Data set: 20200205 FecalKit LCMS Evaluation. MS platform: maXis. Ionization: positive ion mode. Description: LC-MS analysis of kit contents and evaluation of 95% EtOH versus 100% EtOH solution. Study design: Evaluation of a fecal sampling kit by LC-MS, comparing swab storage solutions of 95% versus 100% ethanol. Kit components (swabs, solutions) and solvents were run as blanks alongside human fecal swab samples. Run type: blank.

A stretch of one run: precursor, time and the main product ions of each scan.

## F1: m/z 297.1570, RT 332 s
(86.9754 11)
(95.0548 9)
(97.0679 10)
(111.0144 12)
(134.9747 7)
(135.0876 10)
(140.8859 8)
(144.9962 9)
(161.0218 6)
(171.0094 12)
(175.0928 9)
(186.9493 9)
(188.8993 11)
(190.9996 7)
(196.0877 12)
(204.9703 12)
(211.0049 12)
(211.0612 9)
(214.8140 14)
(214.9072 14)
(232.9136 18)
(237.2031 9)
(239.9157 14)
(250.9272 8)
(254.2798 6)
(255.0304 9)
(255.0822 9)
(255.1282 18)
(255.8977 8)
(257.9819 16)
(262.2103 11)
(274.8984 14)
(281.1785 12)
(295.1411 9)
(295.1736 12)
(297.1538 100)

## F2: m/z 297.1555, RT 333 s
(83.0545 9)
(109.0710 7)
(109.9284 8)
(111.9532 8)
(112.9636 9)
(116.0501 10)
(123.0508 8)
(137.1063 9)
(140.8884 8)
(151.0878 8)
(154.9244 8)
(163.1205 7)
(173.0577 11)
(184.9885 8)
(190.9838 8)
(192.9684 6)
(195.0505 8)
(196.9717 8)
(201.9970 8)
(213.0575 6)
(214.8978 9)
(229.0886 8)
(239.0245 8)
(239.1005 9)
(240.8594 8)
(248.8260 7)
(248.9239 7)
(249.8506 6)
(254.9826 7)
(270.1208 9)
(276.8716 8)
(279.2190 6)
(287.9610 7)
(295.1329 8)
(295.2967 10)
(297.1575 100)

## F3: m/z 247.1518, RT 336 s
(97.0016 6)
(107.0374 10)
(124.0597 100)
(125.0626 29)
(130.9787 16)
(136.0056 9)
(153.9938 9)
(161.9822 8)
(165.0889 10)
(171.0335 7)
(174.8607 7)
(183.0165 9)
(190.0791 10)
(203.9992 7)
(211.9025 9)
(212.1267 10)
(217.0792 11)
(222.8884 7)
(227.0452 11)
(228.0886 5)
(236.9057 5)
(238.9285 11)
(247.1499 10)

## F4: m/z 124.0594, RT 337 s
(83.0311 6)
(84.9300 1)
(111.9124 1)
(113.9354 3)
(115.9384 2)
(116.9439 2)
(117.9302 2)
(124.0612 100)

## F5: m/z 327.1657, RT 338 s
(76.9734 10)
(94.9866 5)
(97.0343 4)
(97.0708 3)
(123.0157 3)
(123.0567 3)
(138.9829 5)
(140.0542 3)
(165.1447 4)
(171.0748 3)
(181.0617 3)
(186.0803 3)
(195.0841 3)
(244.8986 4)
(245.0047 3)
(249.2424 5)
(261.9677 3)
(262.9142 6)
(267.1379 3)
(268.9240 4)
(280.9293 8)
(281.1534 4)
(283.0491 3)
(287.1028 4)
(287.9568 3)
(291.1833 3)
(297.1576 31)
(298.1617 4)
(304.8751 3)
(311.0830 3)
(325.0679 4)
(325.1541 13)
(325.1905 5)
(325.2482 4)
(325.3088 4)
(327.1681 100)

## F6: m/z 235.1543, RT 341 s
(84.9329 6)
(90.9470 13)
(115.0082 9)
(137.0346 8)
(142.0478 11)
(149.1080 13)
(155.0197 5)
(162.9809 9)
(163.0504 8)
(179.0539 14)
(179.0954 13)
(180.0855 7)
(181.9233 12)
(185.0006 9)
(191.0691 15)
(193.9826 10)
(197.0765 12)
(206.9538 11)
(210.9411 14)
(212.8510 11)
(213.9066 15)
(218.2021 11)
(221.1258 12)
(228.9455 6)
(230.9232 13)
(235.1548 100)

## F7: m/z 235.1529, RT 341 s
(80.9171 6)
(95.0578 10)
(99.9585 8)
(101.9250 8)
(117.9684 6)
(121.0369 7)
(150.9473 6)
(152.9310 6)
(155.9516 6)
(158.9768 6)
(160.9140 6)
(166.8408 7)
(170.9319 10)
(171.0471 7)
(176.9833 5)
(188.9300 7)
(188.9508 9)
(193.9495 5)
(194.8382 6)
(200.0823 8)
(204.9126 6)
(210.8967 8)
(211.9680 9)
(211.9894 9)
(219.1235 9)
(220.1215 12)
(230.8638 9)
(232.9095 6)
(235.1546 100)

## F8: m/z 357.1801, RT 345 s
(80.9160 7)
(96.0610 6)
(122.0733 9)
(136.0681 7)
(143.0270 8)
(146.9704 8)
(158.9421 6)
(178.8727 7)
(184.8848 7)
(199.8958 8)
(210.1000 8)
(233.1163 7)
(235.9200 6)
(256.9021 7)
(260.1019 7)
(275.1192 8)
(278.0423 12)
(295.1921 9)
(297.1072 7)
(297.9729 7)
(304.9859 7)
(308.3775 6)
(308.8471 7)
(321.8043 10)
(323.1682 7)
(325.0559 7)
(327.1751 9)
(335.3018 6)
(335.9379 8)
(336.9489 7)
(339.2178 7)
(346.9833 8)
(355.1663 7)
(355.2297 17)
(355.2726 6)
(357.1829 100)

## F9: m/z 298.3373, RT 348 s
(80.9220 11)
(103.0117 8)
(122.0698 7)
(123.0951 13)
(136.8928 10)
(139.0525 11)
(141.0651 7)
(158.9036 9)
(175.9043 9)
(176.9342 10)
(186.2034 17)
(187.2016 8)
(189.0179 10)
(193.9214 9)
(203.8265 9)
(204.0984 11)
(213.0839 10)
(214.8466 10)
(214.9015 14)
(214.9868 11)
(231.0384 9)
(240.8652 7)
(252.1461 9)
(253.0958 8)
(256.0229 10)
(256.8569 5)
(257.0663 11)
(278.9713 13)
(280.2248 7)
(281.1980 10)
(282.2625 19)
(285.0033 7)
(296.1960 7)
(296.2784 11)
(298.3372 100)

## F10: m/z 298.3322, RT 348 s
(80.9143 8)
(85.0683 12)
(95.0207 8)
(114.9851 9)
(117.9748 15)
(130.9760 19)
(140.8922 12)
(154.9920 9)
(161.0535 12)
(163.0518 13)
(171.1148 11)
(176.9381 7)
(184.8925 10)
(186.1975 11)
(187.0066 9)
(195.9811 19)
(196.8413 10)
(210.8863 11)
(220.0668 10)
(224.0783 12)
(224.9624 9)
(229.9087 9)
(234.0319 10)
(237.1034 15)
(239.0052 9)
(262.8723 11)
(269.0564 6)
(275.0645 11)
(278.8958 9)
(279.2013 8)
(280.1908 14)
(282.2602 12)
(287.1448 8)
(294.9484 7)
(296.2763 12)
(298.3363 100)

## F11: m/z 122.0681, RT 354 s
(80.9124 5)
(81.9055 3)
(90.9181 3)
(94.9281 4)
(95.9244 2)
(98.9108 3)
(99.9174 9)
(105.0136 3)
(112.9417 6)
(113.9366 4)
(122.0715 100)

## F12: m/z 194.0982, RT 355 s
(84.9307 11)
(109.9291 5)
(130.9782 9)
(133.9496 19)
(134.9194 19)
(135.0205 53)
(149.0720 5)
(151.9550 11)
(153.9273 12)
(160.9627 11)
(162.8853 7)
(165.9515 14)
(188.0035 10)
(188.9469 13)
(191.0612 14)
(194.0988 100)

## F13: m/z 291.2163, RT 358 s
(97.0399 8)
(120.0550 6)
(123.0205 9)
(123.0896 8)
(151.0153 7)
(179.0196 11)
(182.1064 7)
(186.9005 8)
(204.9836 7)
(205.0824 4)
(218.9605 5)
(226.1187 10)
(226.8330 4)
(228.9051 6)
(234.1378 7)
(241.0413 8)
(242.2196 5)
(246.8360 8)
(250.8068 7)
(258.9803 4)
(273.0905 6)
(281.9035 8)
(287.9605 7)
(289.0804 8)
(291.2156 100)

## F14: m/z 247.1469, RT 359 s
(80.9150 14)
(124.0621 100)
(135.0479 6)
(148.0620 33)
(159.8785 12)
(163.1221 10)
(163.9003 15)
(185.1169 16)
(187.0276 12)
(190.9184 17)
(204.9971 9)
(212.1274 16)
(213.1304 13)
(215.1298 18)
(224.9252 15)
(231.1171 10)
(236.9070 12)
(239.1369 24)

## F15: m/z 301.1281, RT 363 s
(93.0393 7)
(97.0379 8)
(99.0159 10)
(114.0708 10)
(114.8905 6)
(117.0281 9)
(120.9698 7)
(140.8945 10)
(150.0122 6)
(152.1267 7)
(154.0194 10)
(158.9385 6)
(162.8954 6)
(166.0801 8)
(187.8793 7)
(204.9118 14)
(204.9855 8)
(213.0249 9)
(216.9055 7)
(226.0294 11)
(231.0376 10)
(233.0702 6)
(237.8634 8)
(243.0934 6)
(245.0726 7)
(258.9817 9)
(259.0677 7)
(259.9654 9)
(265.1738 7)
(268.9125 6)
(281.1600 7)
(283.9060 5)
(285.0251 7)
(299.1133 7)
(299.3052 5)
(301.1289 100)

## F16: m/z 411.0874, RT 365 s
(80.9152 2)
(109.0388 3)
(141.0475 3)
(147.0532 3)
(188.9646 3)
(194.0091 3)
(196.0668 3)
(198.9738 5)
(206.9104 3)
(212.0748 2)
(223.0149 3)
(228.8904 3)
(235.1106 3)
(242.0555 5)
(257.9849 4)
(258.8695 4)
(260.1153 2)
(273.1713 3)
(274.9878 3)
(279.9065 3)
(281.0169 4)
(282.8928 3)
(283.9809 4)
(286.9879 3)
(331.2011 3)
(347.3820 5)
(371.4258 4)
(372.1761 3)
(373.9096 4)
(382.4283 4)
(394.3048 4)
(404.0505 4)
(409.1522 3)
(409.2217 8)
(409.2929 3)
(411.0861 100)

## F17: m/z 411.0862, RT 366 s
(81.9957 3)
(121.0350 2)
(161.1074 3)
(163.0534 2)
(181.0645 2)
(195.9642 2)
(201.8512 2)
(208.0619 2)
(211.0674 3)
(212.8907 3)
(223.9262 2)
(225.8850 2)
(232.8340 2)
(285.8124 3)
(291.1593 3)
(293.8067 2)
(294.2581 3)
(295.1042 3)
(309.1769 3)
(316.8358 2)
(319.0436 2)
(329.1567 3)
(342.8495 2)
(349.2546 2)
(354.8673 3)
(357.8275 3)
(363.7928 2)
(370.8846 2)
(371.8697 2)
(376.3514 3)
(377.1806 3)
(391.2608 3)
(393.3470 3)
(394.2815 3)
(409.2105 3)
(411.0867 100)

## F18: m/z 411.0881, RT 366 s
(82.9899 6)
(90.9495 7)
(98.9563 6)
(99.0509 6)
(123.0181 11)
(124.9570 7)
(148.0407 6)
(154.0045 6)
(157.0039 6)
(178.0393 6)
(184.9917 7)
(186.9162 5)
(202.8505 6)
(223.0770 10)
(230.9255 6)
(240.8590 5)
(241.0673 5)
(283.0135 7)
(298.8246 6)
(300.9926 9)
(312.2845 10)
(320.8385 6)
(336.2926 5)
(354.1511 6)
(359.2496 10)
(365.1008 6)
(369.2262 8)
(371.2112 5)
(372.9844 9)
(387.4003 8)
(388.1975 6)
(388.8858 9)
(400.4768 11)
(409.1996 11)
(409.3435 14)
(411.0863 100)

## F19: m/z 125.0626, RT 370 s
(83.0291 20)
(84.9282 100)
(102.9411 11)
(105.9759 9)
(112.9249 7)
(115.9373 7)
(116.9442 16)
(125.0666 56)

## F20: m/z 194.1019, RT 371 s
(84.9289 7)
(99.9565 6)
(107.0201 13)
(123.0128 12)
(133.0787 7)
(134.9362 8)
(134.9691 12)
(135.0217 26)
(135.0913 7)
(135.9374 7)
(136.0470 7)
(137.9281 8)
(146.0225 10)
(149.9221 5)
(151.0530 10)
(152.9169 4)
(153.9322 6)
(158.9502 4)
(158.9957 7)
(164.9614 6)
(167.0451 8)
(170.9914 13)
(171.0214 10)
(172.9826 8)
(181.0057 8)
(187.9362 5)
(192.0979 9)
(194.1000 100)

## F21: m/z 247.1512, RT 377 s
(80.9135 8)
(83.0279 8)
(124.0613 100)
(125.0603 20)
(126.0621 6)
(166.9965 6)
(168.9226 8)
(185.1057 7)
(189.1066 8)
(189.9479 7)
(203.1297 10)
(204.9037 5)
(205.9506 9)
(211.1103 14)
(211.9227 10)
(215.8760 7)
(221.1364 8)
(225.0827 5)
(225.9033 7)
(241.0757 6)

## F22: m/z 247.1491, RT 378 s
(83.0282 3)
(101.9515 5)
(112.9603 4)
(124.0609 100)
(125.0591 5)
(147.0407 4)
(166.0961 3)
(184.9637 3)
(187.0401 4)
(193.9727 4)
(199.9462 4)
(203.1253 7)
(212.1259 16)
(219.0632 5)
(221.1269 4)
(247.1466 19)

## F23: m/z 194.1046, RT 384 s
(95.0544 13)
(98.9625 19)
(110.0417 22)
(115.9764 12)
(131.9247 15)
(134.9676 14)
(134.9920 15)
(135.0178 100)
(139.9742 18)
(148.0366 14)
(151.9866 20)
(152.8838 13)
(172.0605 21)
(172.0898 17)
(183.0561 25)

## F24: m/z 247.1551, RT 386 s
(124.0617 100)
(125.0644 11)
(127.0488 5)
(135.9423 5)
(137.9393 6)
(138.9830 4)
(159.9740 5)
(160.1515 5)
(165.0937 6)
(180.0189 9)
(184.9317 5)
(189.0909 9)
(195.1199 7)
(199.0450 7)
(200.1063 3)
(203.0407 3)
(203.1197 14)
(204.8717 5)
(205.0601 7)
(209.9882 6)
(210.9388 8)
(212.1280 17)
(215.1306 5)
(220.0170 6)
(221.1364 15)
(225.8797 6)
(234.0401 7)
(235.0997 5)

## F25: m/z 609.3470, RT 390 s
(140.9685 7)
(191.0163 6)
(209.9223 7)
(219.1984 8)
(230.9254 7)
(234.9373 9)
(240.0218 7)
(248.9566 6)
(251.1446 6)
(279.1036 6)
(287.9591 7)
(293.0697 8)
(321.1129 6)
(323.1393 7)
(325.0203 11)
(327.0013 7)
(393.2211 11)
(394.8607 6)
(439.2220 9)
(455.8176 7)
(459.1893 9)
(468.0529 7)
(474.9776 7)
(482.0054 14)
(503.1579 9)
(510.8878 8)
(519.9998 9)
(528.1277 8)
(545.2895 8)
(552.2305 8)
(563.9414 7)
(567.3026 6)
(573.3736 8)
(589.7152 7)
(607.1092 9)
(609.3435 100)

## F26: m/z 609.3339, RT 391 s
(159.0619 6)
(182.0688 5)
(195.0034 7)
(195.0465 6)
(195.0830 7)
(196.1212 7)
(199.0055 6)
(223.0290 7)
(242.8061 7)
(247.1476 6)
(285.8713 6)
(295.2053 6)
(295.8107 9)
(308.1732 6)
(319.1526 6)
(321.1082 5)
(329.1942 8)
(332.9510 6)
(336.9179 7)
(342.7986 6)
(410.8365 5)
(436.1478 6)
(444.1010 6)
(496.3828 7)
(536.5771 9)
(542.5895 6)
(548.2754 6)
(573.0551 7)
(575.4141 7)
(590.4452 6)
(591.4216 5)
(593.2383 6)
(593.7849 6)
(607.2534 5)
(607.4096 8)
(609.3398 100)

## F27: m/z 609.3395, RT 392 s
(115.0117 3)
(119.0587 3)
(128.9280 3)
(168.0430 3)
(193.0976 4)
(197.0681 5)
(236.1408 3)
(259.0624 3)
(279.1436 3)
(290.9771 3)
(301.9733 3)
(339.3478 3)
(348.1251 3)
(357.4074 4)
(379.1567 4)
(387.2708 3)
(391.9907 3)
(396.8879 3)
(398.0734 3)
(399.0950 4)
(420.8195 3)
(433.0670 4)
(451.8797 3)
(481.1093 3)
(511.1781 3)
(517.4926 3)
(526.8534 3)
(535.2737 3)
(553.1992 3)
(556.3997 3)
(557.4932 3)
(563.8490 3)
(567.2567 3)
(573.9805 3)
(607.4218 3)
(609.3416 100)

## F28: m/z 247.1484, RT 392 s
(99.9581 8)
(101.0329 6)
(107.0332 5)
(123.8657 4)
(124.0611 100)
(125.0641 12)
(142.9533 6)
(148.0609 6)
(149.1151 5)
(150.0639 8)
(163.0500 7)
(194.1152 8)
(203.1209 9)
(206.1207 12)
(211.9876 5)
(221.1284 6)
(223.1275 9)
(224.0154 3)
(231.0848 4)
(233.1415 8)
(240.8820 4)
(247.1514 5)

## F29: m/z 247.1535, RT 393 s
(80.9196 3)
(84.9269 5)
(124.0615 100)
(125.0662 4)
(126.0371 6)
(137.0735 3)
(140.0099 5)
(148.0588 4)
(148.9875 4)
(153.0308 4)
(153.9559 3)
(164.0556 5)
(172.9948 4)
(176.9814 6)
(186.9435 8)
(189.0912 4)
(194.0415 4)
(203.1194 11)
(204.1251 4)
(212.1241 14)
(212.9519 6)
(213.1341 9)
(215.0025 4)
(217.9079 3)
(221.1337 10)
(224.1293 4)
(230.1234 5)
(233.7776 4)
(234.0568 5)

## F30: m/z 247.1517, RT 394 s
(80.9169 6)
(84.9272 6)
(124.0617 100)
(125.0644 4)
(126.0004 3)
(132.0035 4)
(134.9192 4)
(148.0649 9)
(167.0495 4)
(169.0239 4)
(185.8741 4)
(189.0955 6)
(189.9010 3)
(191.0523 5)
(200.9868 4)
(206.1868 5)
(212.1257 10)
(213.0649 3)
(221.1334 10)
(222.0949 4)
(222.1254 6)
(234.9849 3)
(247.1538 9)

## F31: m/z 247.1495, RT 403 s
(102.9771 3)
(124.0617 100)
(125.0652 9)
(132.9613 3)
(148.0731 4)
(164.0358 3)
(165.0933 9)
(194.1118 3)
(194.8893 3)
(194.9948 7)
(203.1221 11)
(212.1301 12)
(212.1620 3)
(213.1267 5)
(215.1294 3)
(221.1381 6)

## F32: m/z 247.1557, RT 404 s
(88.0080 6)
(100.9422 7)
(116.9427 3)
(120.9590 4)
(124.0604 100)
(125.0726 6)
(132.9570 5)
(148.0642 8)
(158.0669 7)
(165.0888 11)
(168.0764 6)
(170.0862 9)
(177.0993 12)
(188.8984 5)
(189.0974 15)
(193.0991 5)
(194.1131 8)
(198.0527 5)
(204.8685 5)
(206.1093 8)
(212.1200 10)
(221.1295 15)
(240.8934 5)

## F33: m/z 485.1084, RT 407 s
(94.9795 5)
(108.0583 4)
(125.0715 7)
(162.8952 4)
(167.0383 6)
(183.0469 5)
(197.0574 5)
(197.1365 4)
(201.0467 4)
(215.9504 4)
(221.0976 5)
(226.8630 4)
(229.0831 4)
(249.1007 4)
(249.1333 4)
(278.9725 8)
(284.0786 6)
(311.0166 6)
(319.1320 6)
(337.2989 5)
(355.8068 7)
(360.8061 5)
(363.7963 5)
(365.2333 6)
(366.0158 5)
(383.0305 7)
(386.1575 4)
(398.9919 6)
(428.9938 5)
(447.1494 4)
(447.3311 4)
(458.0806 6)
(483.0743 4)
(483.2220 4)
(483.2781 6)
(485.1107 100)

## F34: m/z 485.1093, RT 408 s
(117.9699 1)
(168.0331 1)
(169.0144 1)
(170.9895 1)
(184.8848 1)
(211.0695 1)
(224.0481 2)
(239.0296 1)
(253.0814 1)
(285.2291 1)
(293.1090 2)
(295.1379 2)
(299.0651 1)
(307.0133 1)
(308.1938 1)
(339.2451 1)
(369.0638 2)
(370.1941 1)
(372.0950 1)
(383.0214 1)
(386.8229 1)
(393.2498 1)
(402.8122 1)
(404.8540 1)
(405.0927 1)
(411.1864 1)
(414.2629 1)
(426.2008 1)
(441.1447 1)
(444.8011 1)
(446.0572 1)
(451.6796 1)
(460.9379 1)
(462.3619 1)
(483.3041 1)
(485.1104 100)

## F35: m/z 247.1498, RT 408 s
(116.9386 4)
(119.9302 3)
(124.0605 100)
(125.0636 8)
(138.0006 4)
(148.0649 15)
(153.9635 6)
(156.9989 6)
(163.9639 4)
(165.0946 5)
(173.8510 4)
(176.1021 6)
(178.9741 5)
(185.0363 4)
(185.1076 8)
(186.1165 5)
(189.0910 4)
(190.9888 5)
(202.9651 4)
(203.1198 23)
(205.0878 4)
(205.9361 6)
(206.1189 16)
(209.0637 5)
(212.1321 8)
(223.1251 6)
(230.1253 5)
(247.1518 7)

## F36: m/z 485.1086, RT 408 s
(111.9865 3)
(149.0619 2)
(170.8904 2)
(181.0688 1)
(183.1636 3)
(192.9311 1)
(202.9257 2)
(225.0006 1)
(231.0280 3)
(259.0517 1)
(278.2560 2)
(280.8825 1)
(301.0734 1)
(305.7977 2)
(323.2123 2)
(343.1287 2)
(352.1028 1)
(365.1462 2)
(378.9614 2)
(388.0010 1)
(391.0996 2)
(401.0839 2)
(402.1960 1)
(418.2396 2)
(418.8778 1)
(421.1960 1)
(426.1753 2)
(429.8932 2)
(435.9016 1)
(444.9397 2)
(452.5133 2)
(456.4247 2)
(462.8239 1)
(483.2085 2)
(483.2702 3)
(485.1091 100)

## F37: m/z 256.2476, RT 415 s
(82.9162 6)
(85.0716 6)
(89.0507 3)
(97.0720 6)
(99.0162 4)
(100.9921 4)
(102.0611 5)
(111.0527 5)
(140.0133 4)
(167.0534 5)
(167.9376 6)
(181.0311 5)
(184.0999 5)
(186.1682 3)
(193.1091 5)
(198.9710 3)
(201.1645 5)
(216.9921 4)
(217.0815 5)
(245.0528 4)
(256.2491 100)

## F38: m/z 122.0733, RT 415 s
(80.9078 3)
(81.0378 2)
(90.9120 2)
(94.9250 2)
(95.9274 1)
(98.9231 2)
(99.9174 3)
(107.0465 2)
(109.9124 1)
(112.9398 2)
(113.9356 11)
(122.0714 100)

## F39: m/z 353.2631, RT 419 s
(76.9677 14)
(78.9879 9)
(80.9159 13)
(81.9974 11)
(94.9868 11)
(99.0342 24)
(101.0318 13)
(113.0557 9)
(132.9629 8)
(137.0698 9)
(140.9589 9)
(141.0698 8)
(165.1469 11)
(181.0287 9)
(195.0409 9)
(198.9144 8)
(214.1014 12)
(232.0988 10)
(241.9782 13)
(245.1279 11)
(254.9676 10)
(290.9955 8)
(295.1332 10)
(297.1565 8)
(303.1725 9)
(307.0590 8)
(313.2859 38)
(316.6893 8)
(317.2274 11)
(325.2833 13)
(331.2937 100)
(331.9341 8)
(332.2982 28)
(349.3021 9)
(351.1336 8)
(351.1707 12)

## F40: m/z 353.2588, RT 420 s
(80.9149 9)
(85.0174 9)
(93.0398 11)
(97.0333 19)
(97.0730 14)
(99.0112 9)
(99.0360 13)
(101.0157 11)
(107.0285 10)
(115.1172 15)
(121.0733 9)
(123.0139 9)
(124.0179 16)
(159.1009 9)
(199.0956 9)
(207.1913 9)
(243.1541 12)
(279.0937 10)
(283.9061 9)
(287.7898 13)
(296.0890 9)
(297.9806 10)
(300.0749 10)
(311.2734 14)
(311.9346 10)
(312.2497 14)
(313.2791 9)
(319.9735 11)
(330.8201 11)
(331.2941 100)
(332.2045 10)
(332.2948 43)
(333.0497 10)
(335.2249 11)
(341.2186 12)
(353.2592 81)
